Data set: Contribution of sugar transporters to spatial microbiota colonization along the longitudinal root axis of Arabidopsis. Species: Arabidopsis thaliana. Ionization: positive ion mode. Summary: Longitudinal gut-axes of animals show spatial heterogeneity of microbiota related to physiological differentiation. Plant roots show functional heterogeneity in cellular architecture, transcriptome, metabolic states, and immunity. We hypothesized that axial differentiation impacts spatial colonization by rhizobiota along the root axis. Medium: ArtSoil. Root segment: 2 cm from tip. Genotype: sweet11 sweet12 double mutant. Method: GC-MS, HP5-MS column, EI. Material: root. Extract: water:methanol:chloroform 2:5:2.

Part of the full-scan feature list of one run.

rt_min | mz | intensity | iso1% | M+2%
23.52 | 132.0 | 1.7e3 | - | -
23.52 | 199.1 | 1.6e3 | - | -
23.52 | 330.0 | 1.4e3 | - | -
23.52 | 469.3 | 1.3e3 | - | -
23.52 | 108.0 | 1.3e3 | - | -
23.52 | 95.1 | 4.2e3 | - | -
23.52 | 372.2 | 1.6e3 | - | -
23.52 | 228.1 | 1.5e3 | - | -
23.52 | 201.1 | 1.4e3 | - | -
23.53 | 169.0 | 1.4e3 | - | -
23.66 | 232.0 | 1.7e3 | - | -
23.67 | 361.1 | 2.1e3 | - | -
23.67 | 321.1 | 2.0e3 | - | -
23.67 | 450.2 | 1.9e3 | - | -
23.67 | 271.0 | 1.4e3 | - | -
23.67 | 393.2 | 3.6e3 | 41 | 20
23.68 | 169.0 | 1.4e3 | - | -
23.70 | 86.9 | 1.4e3 | - | -
23.70 | 279.0 | 1.3e3 | - | -
23.70 | 295.1 | 4.3e3 | - | -
23.70 | 431.1 | 3.2e3 | 30 | 16
23.70 | 415.0 | 2.1e3 | 40 | -
23.70 | 505.1 | 1.6e3 | - | -
23.70 | 401.0 | 1.6e3 | - | -
23.70 | 145.0 | 1.5e3 | - | -
23.70 | 297.0 | 1.4e3 | - | -
23.71 | 430.1 | 4.2e3 | - | -
23.71 | 503.1 | 3.6e3 | 45 | -
23.71 | 369.1 | 2.3e3 | - | -
23.71 | 296.0 | 1.5e3 | - | -
23.71 | 429.1 | 8.7e3 | - | -
23.91 | 197.0 | 4.3e3 | - | -
23.91 | 198.0 | 1.3e3 | - | -
23.92 | 177.1 | 8.9e3 | - | -
23.92 | 215.1 | 6.6e3 | - | -
23.92 | 201.1 | 5.2e3 | - | -
23.92 | 99.1 | 4.2e3 | - | -
23.92 | 472.4 | 3.5e3 | 34 | -
23.92 | 80.0 | 2.0e3 | - | -
23.92 | 182.1 | 1.9e3 | - | -
